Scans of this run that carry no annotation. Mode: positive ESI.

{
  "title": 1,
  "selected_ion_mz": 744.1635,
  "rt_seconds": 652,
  "msms": [[226.948, 105], [362.927, 63], [430.912, 66], [609.480, 89], [724.770, 74], [725.501, 771], [725.837, 1000], [726.078, 72], [726.168, 350], [726.499, 209], [726.841, 79], [741.570, 58], [741.612, 64], [744.172, 551]]
}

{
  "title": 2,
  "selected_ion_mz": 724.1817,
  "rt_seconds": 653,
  "msms": [[99.078, 170], [447.293, 286], [467.311, 247], [505.332, 218], [679.464, 378], [685.435, 1000], [686.447, 205], [718.497, 172], [720.521, 181], [721.591, 166], [724.179, 341]]
}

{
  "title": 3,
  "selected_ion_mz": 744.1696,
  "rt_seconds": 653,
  "msms": [[226.950, 48], [327.224, 63], [362.930, 47], [609.490, 49], [711.155, 39], [725.138, 60], [725.498, 780], [725.832, 1000], [726.169, 574], [726.501, 128], [726.825, 75], [740.601, 49], [741.566, 60], [744.165, 614]]
}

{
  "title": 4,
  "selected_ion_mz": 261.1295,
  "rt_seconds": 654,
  "msms": [[147.045, 19], [147.092, 22], [165.096, 16], [200.081, 17], [201.013, 16], [205.110, 19], [217.127, 17], [222.176, 12], [261.130, 1000]]
}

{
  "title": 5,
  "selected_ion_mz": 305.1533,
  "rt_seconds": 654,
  "msms": [[87.972, 53], [90.967, 32], [91.055, 72], [189.048, 60], [212.239, 53], [237.064, 34], [257.077, 31], [263.175, 26], [288.196, 66], [303.080, 39], [303.136, 79], [303.244, 34], [305.156, 1000]]
}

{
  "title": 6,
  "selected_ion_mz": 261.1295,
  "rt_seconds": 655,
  "msms": [[91.979, 13], [121.063, 15], [123.117, 16], [128.060, 9], [132.101, 10], [164.077, 10], [219.156, 15], [220.144, 13], [222.182, 10], [245.142, 11], [258.279, 20], [261.129, 1000]]
}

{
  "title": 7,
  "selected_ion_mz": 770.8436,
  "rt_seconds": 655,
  "msms": [[90.976, 137], [226.949, 1000], [362.924, 331], [430.908, 146], [498.906, 136], [566.880, 170], [634.883, 176], [725.492, 269], [725.838, 223], [726.172, 176], [744.506, 182], [744.837, 163], [745.166, 166], [768.848, 166]]
}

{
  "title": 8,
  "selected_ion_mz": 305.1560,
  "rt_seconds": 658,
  "msms": [[80.050, 16], [91.053, 40], [113.064, 48], [134.988, 17], [169.042, 30], [253.003, 18], [303.131, 16], [303.154, 15], [303.196, 25], [305.156, 1000]]
}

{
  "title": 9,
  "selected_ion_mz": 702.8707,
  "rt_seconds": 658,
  "msms": [[90.977, 201], [158.963, 353], [226.952, 1000], [337.108, 63], [362.925, 238], [365.135, 101], [430.912, 684], [498.898, 141], [566.879, 95], [698.961, 85], [699.447, 127], [699.947, 102], [700.479, 74], [700.566, 87]]
}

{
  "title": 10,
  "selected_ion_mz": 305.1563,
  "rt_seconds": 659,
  "msms": [[91.049, 28], [92.059, 18], [169.008, 13], [191.068, 14], [212.237, 15], [219.128, 12], [289.261, 17], [303.146, 40], [303.220, 33], [305.156, 1000]]
}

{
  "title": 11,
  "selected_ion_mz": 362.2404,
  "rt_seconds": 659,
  "msms": [[90.977, 235], [158.964, 383], [163.074, 36], [164.077, 35], [226.952, 470], [247.143, 16], [268.296, 23], [303.151, 16], [315.144, 15], [318.994, 15], [320.131, 16], [360.206, 22], [360.250, 31], [362.242, 1000]]
}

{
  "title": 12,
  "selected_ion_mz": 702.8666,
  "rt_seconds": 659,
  "msms": [[90.978, 74], [158.963, 231], [226.951, 1000], [230.984, 46], [362.926, 285], [365.135, 133], [430.916, 656], [431.911, 61], [498.897, 131], [566.893, 214], [632.584, 49], [698.954, 72], [699.456, 101], [699.960, 52]]
}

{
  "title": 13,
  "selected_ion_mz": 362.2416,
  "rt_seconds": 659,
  "msms": [[90.977, 240], [91.054, 10], [145.086, 10], [158.963, 200], [160.964, 9], [196.222, 10], [226.951, 337], [227.954, 15], [236.993, 12], [314.138, 7], [326.671, 8], [358.792, 7], [360.238, 9], [362.240, 1000]]
}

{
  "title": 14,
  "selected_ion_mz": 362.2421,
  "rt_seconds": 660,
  "msms": [[84.033, 10], [90.977, 136], [91.056, 16], [105.030, 10], [158.964, 94], [171.999, 6], [226.951, 205], [243.100, 6], [268.288, 11], [295.175, 8], [320.042, 7], [360.306, 10], [360.369, 20], [362.241, 1000]]
}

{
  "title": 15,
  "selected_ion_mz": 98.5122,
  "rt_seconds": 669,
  "msms": [[74.953, 29], [77.999, 29], [86.008, 73], [87.005, 749], [88.006, 51], [88.026, 34], [88.951, 27], [90.948, 86], [95.011, 26], [96.010, 1000], [97.005, 73]]
}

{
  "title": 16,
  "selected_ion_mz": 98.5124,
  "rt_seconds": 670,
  "msms": [[78.001, 53], [80.973, 41], [86.004, 69], [87.004, 1000], [89.943, 23], [90.952, 28], [93.001, 36], [96.009, 631], [97.011, 79]]
}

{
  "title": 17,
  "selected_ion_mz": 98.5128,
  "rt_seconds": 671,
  "msms": [[74.952, 39], [78.001, 64], [84.949, 30], [86.006, 35], [86.968, 29], [87.005, 1000], [89.963, 28], [90.948, 127], [94.005, 47], [95.011, 37], [96.010, 930], [97.008, 50]]
}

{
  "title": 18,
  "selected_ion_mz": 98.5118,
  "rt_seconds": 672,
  "msms": [[77.998, 67], [78.109, 34], [83.993, 47], [86.008, 47], [87.004, 1000], [88.005, 186], [90.947, 33], [95.010, 50], [95.986, 36], [96.010, 750], [97.008, 74]]
}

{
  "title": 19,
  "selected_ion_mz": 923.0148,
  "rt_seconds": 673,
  "msms": [[246.919, 58], [247.933, 158], [248.913, 61], [319.933, 71], [321.929, 105], [433.943, 81], [453.949, 88], [543.959, 59], [545.958, 107], [565.960, 209], [677.978, 335], [789.987, 558], [791.000, 72], [923.011, 1000]]
}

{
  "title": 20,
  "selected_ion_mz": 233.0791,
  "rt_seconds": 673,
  "msms": [[105.035, 112], [109.027, 44], [120.981, 52], [134.893, 43], [170.917, 44], [172.946, 43], [188.900, 47], [188.923, 77], [193.932, 63], [197.922, 60], [211.941, 218], [215.029, 80], [216.905, 59], [233.079, 1000]]
}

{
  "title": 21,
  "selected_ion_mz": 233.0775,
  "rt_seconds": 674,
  "msms": [[105.033, 42], [131.972, 77], [170.917, 42], [188.925, 90], [205.015, 29], [209.062, 60], [209.945, 60], [210.945, 44], [211.938, 229], [215.029, 54], [222.925, 32], [229.948, 35], [230.887, 37], [233.079, 1000]]
}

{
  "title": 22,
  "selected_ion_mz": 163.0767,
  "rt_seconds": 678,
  "msms": [[77.007, 108], [77.038, 101], [95.051, 92], [97.968, 66], [105.033, 506], [111.969, 63], [114.956, 92], [116.975, 187], [122.060, 73], [132.976, 73], [133.972, 101], [148.975, 104], [159.966, 73], [163.073, 1000]]
}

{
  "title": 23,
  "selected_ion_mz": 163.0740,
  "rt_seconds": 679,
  "msms": [[84.960, 62], [91.053, 57], [105.032, 588], [106.038, 71], [113.967, 105], [117.980, 52], [128.018, 55], [129.980, 100], [131.979, 67], [133.978, 52], [135.966, 60], [139.983, 95], [148.116, 62], [163.076, 1000]]
}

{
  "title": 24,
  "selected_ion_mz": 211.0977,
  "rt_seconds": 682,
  "msms": [[105.032, 378], [125.075, 53], [130.084, 74], [149.061, 1000], [150.061, 163], [154.995, 53], [159.969, 42], [178.982, 44], [180.910, 67], [180.953, 60], [181.030, 44], [188.924, 83], [193.932, 62], [195.121, 40]]
}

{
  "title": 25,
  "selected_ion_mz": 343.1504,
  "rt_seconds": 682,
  "msms": [[105.032, 373], [106.032, 78], [118.929, 57], [163.075, 1000], [164.078, 133], [189.054, 51], [200.888, 65], [256.940, 57], [289.939, 91], [300.003, 67], [318.857, 65], [320.355, 55], [321.925, 70], [341.119, 55]]
}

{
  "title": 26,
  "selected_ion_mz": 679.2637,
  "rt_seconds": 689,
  "msms": [[105.033, 55], [149.059, 100], [163.075, 62], [302.932, 53], [337.105, 602], [338.109, 205], [365.136, 1000], [366.137, 262], [393.754, 60], [395.974, 60], [400.840, 55], [453.768, 55], [520.239, 57], [618.262, 72]]
}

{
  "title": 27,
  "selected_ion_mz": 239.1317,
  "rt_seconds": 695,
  "msms": [[105.033, 335], [141.089, 47], [149.058, 106], [158.014, 47], [163.075, 1000], [164.080, 100], [170.905, 104], [178.956, 51], [188.924, 71], [205.926, 41], [211.944, 211], [221.115, 53], [221.941, 63], [234.924, 53]]
}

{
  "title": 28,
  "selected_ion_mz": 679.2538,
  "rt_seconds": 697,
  "msms": [[308.873, 62], [319.841, 77], [337.104, 876], [338.104, 62], [365.136, 1000], [366.142, 460], [367.133, 59], [382.790, 86], [416.938, 77], [492.236, 65], [496.672, 89], [553.140, 59], [591.068, 80], [591.685, 109]]
}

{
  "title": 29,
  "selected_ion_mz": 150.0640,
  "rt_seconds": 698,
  "msms": [[104.010, 84], [105.033, 1000], [106.039, 228], [121.964, 62], [122.017, 129], [126.952, 73], [126.972, 230], [132.003, 157], [134.098, 62], [135.104, 480], [136.115, 132], [138.029, 56], [150.060, 764]]
}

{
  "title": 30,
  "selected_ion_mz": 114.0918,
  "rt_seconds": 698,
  "msms": [[90.948, 1000], [100.084, 90], [100.942, 257], [108.956, 174], [114.092, 184]]
}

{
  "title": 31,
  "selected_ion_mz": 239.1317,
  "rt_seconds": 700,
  "msms": [[105.033, 323], [116.992, 86], [123.039, 92], [149.052, 83], [163.075, 1000], [179.922, 112], [188.927, 145], [206.935, 129], [209.147, 86], [211.921, 99], [216.916, 86], [223.120, 89], [229.950, 89], [233.921, 86]]
}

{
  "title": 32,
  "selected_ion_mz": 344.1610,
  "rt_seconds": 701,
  "msms": [[95.051, 37], [105.033, 218], [142.978, 34], [163.074, 1000], [164.077, 172], [228.091, 33], [237.028, 36], [241.847, 34], [245.862, 36], [251.031, 33], [270.997, 40], [283.029, 62], [307.882, 40], [327.017, 36]]
}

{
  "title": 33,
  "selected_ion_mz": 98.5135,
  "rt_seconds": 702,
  "msms": [[87.004, 1000], [88.003, 100], [90.947, 107], [96.009, 976]]
}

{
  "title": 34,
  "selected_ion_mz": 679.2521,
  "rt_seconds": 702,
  "msms": [[233.078, 70], [281.034, 61], [328.966, 88], [337.105, 1000], [338.100, 88], [338.953, 64], [365.133, 730], [366.082, 61], [366.138, 527], [441.118, 70], [501.723, 64], [509.890, 64], [581.307, 67], [631.023, 67]]
}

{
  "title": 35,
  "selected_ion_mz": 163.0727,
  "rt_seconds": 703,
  "msms": [[95.048, 155], [105.033, 1000], [106.038, 104], [122.084, 71], [131.044, 63], [139.981, 52], [141.046, 55], [163.074, 640]]
}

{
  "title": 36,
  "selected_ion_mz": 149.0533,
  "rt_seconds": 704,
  "msms": [[104.009, 134], [105.033, 1000], [121.028, 74], [131.931, 92], [132.003, 152], [135.105, 406], [142.966, 111], [145.988, 120]]
}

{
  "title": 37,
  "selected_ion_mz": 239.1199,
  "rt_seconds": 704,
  "msms": [[95.048, 63], [105.031, 182], [112.990, 63], [118.094, 68], [149.056, 76], [163.073, 1000], [178.949, 87], [181.078, 87], [185.900, 71], [196.944, 68], [206.940, 142], [211.945, 100], [217.935, 68], [234.930, 63]]
}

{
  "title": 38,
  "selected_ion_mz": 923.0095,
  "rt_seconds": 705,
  "msms": [[229.919, 65], [245.935, 84], [247.930, 162], [248.921, 59], [319.941, 73], [321.928, 139], [433.943, 91], [451.954, 66], [565.963, 221], [677.977, 452], [678.970, 74], [789.987, 550], [790.995, 77], [923.016, 1000]]
}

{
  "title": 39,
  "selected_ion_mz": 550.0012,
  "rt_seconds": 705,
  "msms": [[113.962, 69], [133.968, 95], [233.080, 286], [337.105, 1000], [338.110, 364], [339.104, 116], [424.249, 61], [470.988, 76], [485.390, 76], [510.011, 80], [522.873, 67], [526.003, 61], [527.494, 93], [538.991, 78]]
}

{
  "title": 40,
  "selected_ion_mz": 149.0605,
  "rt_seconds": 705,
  "msms": [[98.991, 13], [103.103, 16], [104.999, 21], [105.034, 103], [131.953, 12], [135.101, 30], [140.950, 13], [149.060, 1000]]
}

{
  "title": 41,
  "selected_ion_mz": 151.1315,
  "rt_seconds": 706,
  "msms": [[85.948, 98], [89.061, 112], [105.036, 138], [122.096, 143], [126.917, 85], [131.988, 103], [133.082, 116], [134.095, 308], [135.102, 321], [136.109, 263], [140.946, 98], [145.977, 85], [149.122, 165], [151.129, 1000]]
}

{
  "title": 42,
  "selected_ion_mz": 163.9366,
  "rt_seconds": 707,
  "msms": [[84.062, 126], [100.990, 198], [105.034, 1000], [106.039, 168], [118.966, 120], [119.966, 150], [121.106, 162], [136.957, 168]]
}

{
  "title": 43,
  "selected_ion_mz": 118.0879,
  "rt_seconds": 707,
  "msms": [[94.015, 93], [115.962, 79], [118.086, 1000]]
}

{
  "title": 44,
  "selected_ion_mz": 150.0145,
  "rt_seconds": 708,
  "msms": [[86.055, 121], [105.033, 1000], [106.037, 236], [121.088, 66], [122.011, 59], [132.002, 83], [134.101, 118], [135.104, 791], [135.993, 108], [139.982, 90], [141.980, 104], [150.016, 239]]
}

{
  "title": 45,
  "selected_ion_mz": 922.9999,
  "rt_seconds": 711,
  "msms": [[229.920, 148], [247.931, 456], [250.912, 126], [321.931, 292], [341.931, 138], [433.946, 159], [453.946, 318], [545.956, 151], [563.971, 122], [565.965, 436], [677.977, 664], [678.970, 135], [789.989, 1000], [790.996, 145]]
}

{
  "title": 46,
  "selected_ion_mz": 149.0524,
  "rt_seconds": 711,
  "msms": [[99.047, 62], [105.033, 1000], [122.020, 39], [122.965, 46], [126.921, 43], [126.967, 80], [135.106, 103]]
}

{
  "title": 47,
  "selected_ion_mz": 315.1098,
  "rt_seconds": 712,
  "msms": [[105.034, 129], [149.059, 1000], [150.062, 115]]
}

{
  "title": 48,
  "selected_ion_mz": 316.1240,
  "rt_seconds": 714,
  "msms": [[105.035, 104], [106.037, 26], [149.059, 1000], [150.063, 123], [151.068, 31]]
}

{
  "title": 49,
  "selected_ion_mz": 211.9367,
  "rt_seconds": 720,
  "msms": [[77.041, 42], [105.035, 470], [106.022, 32], [111.048, 34], [135.082, 37], [144.005, 52], [149.058, 1000], [150.064, 107], [164.943, 37], [174.952, 32], [174.971, 38], [180.905, 49], [188.932, 41], [206.925, 35]]
}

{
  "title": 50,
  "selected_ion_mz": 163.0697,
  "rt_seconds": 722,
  "msms": [[105.032, 1000], [117.982, 307], [153.024, 98], [154.955, 264]]
}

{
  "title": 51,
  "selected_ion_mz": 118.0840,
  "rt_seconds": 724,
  "msms": [[76.936, 76], [103.056, 54], [118.084, 1000]]
}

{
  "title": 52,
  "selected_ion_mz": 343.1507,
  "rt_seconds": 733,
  "msms": [[105.034, 190], [116.067, 28], [149.061, 41], [163.075, 1000], [164.078, 145], [181.154, 32], [267.012, 36], [282.062, 34], [283.035, 39], [297.952, 31], [328.900, 32], [331.903, 31], [341.242, 33], [341.271, 34]]
}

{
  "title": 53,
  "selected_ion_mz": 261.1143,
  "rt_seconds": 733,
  "msms": [[150.976, 543], [207.150, 1000], [215.022, 543], [216.889, 886], [241.066, 801]]
}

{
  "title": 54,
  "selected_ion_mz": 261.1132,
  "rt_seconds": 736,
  "msms": [[81.070, 40], [116.994, 58], [123.053, 47], [135.085, 79], [200.986, 58], [201.093, 54], [218.997, 40], [261.110, 1000]]
}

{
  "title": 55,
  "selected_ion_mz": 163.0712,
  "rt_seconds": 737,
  "msms": [[76.936, 71], [99.971, 49], [100.995, 68], [105.034, 500], [106.039, 44], [117.978, 139], [139.978, 57], [140.039, 82], [159.986, 57], [163.075, 1000]]
}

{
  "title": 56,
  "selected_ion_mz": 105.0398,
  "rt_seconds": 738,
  "msms": [[77.039, 1000], [86.946, 454], [95.050, 409]]
}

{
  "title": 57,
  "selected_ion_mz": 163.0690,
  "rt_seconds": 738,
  "msms": [[102.973, 113], [105.034, 1000], [127.978, 149], [139.982, 184], [145.021, 191]]
}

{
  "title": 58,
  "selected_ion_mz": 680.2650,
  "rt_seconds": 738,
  "msms": [[183.094, 48], [337.101, 698], [338.108, 135], [365.134, 1000], [365.933, 78], [366.142, 127], [366.193, 68], [367.143, 74], [489.905, 53], [496.888, 51], [547.301, 55], [553.297, 72], [560.856, 55], [634.689, 49]]
}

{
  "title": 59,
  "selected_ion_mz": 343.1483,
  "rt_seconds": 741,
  "msms": [[105.036, 271], [106.038, 121], [145.062, 36], [149.056, 42], [151.989, 36], [163.076, 1000], [164.077, 77], [250.076, 39], [250.913, 36], [264.928, 44], [268.844, 34], [281.022, 41], [283.026, 38], [296.762, 41]]
}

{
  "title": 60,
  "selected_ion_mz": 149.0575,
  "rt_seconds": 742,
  "msms": [[105.015, 18], [105.035, 108], [106.023, 11], [122.014, 6], [126.040, 9], [131.984, 14], [134.095, 12], [137.982, 6], [149.060, 1000]]
}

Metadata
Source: Homo sapiens
MS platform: maXis
Preparation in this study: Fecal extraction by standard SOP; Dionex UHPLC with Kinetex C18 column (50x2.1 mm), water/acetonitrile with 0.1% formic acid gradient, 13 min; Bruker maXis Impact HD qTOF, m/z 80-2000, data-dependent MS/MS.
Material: feces
Dataset: Danone fermentation study
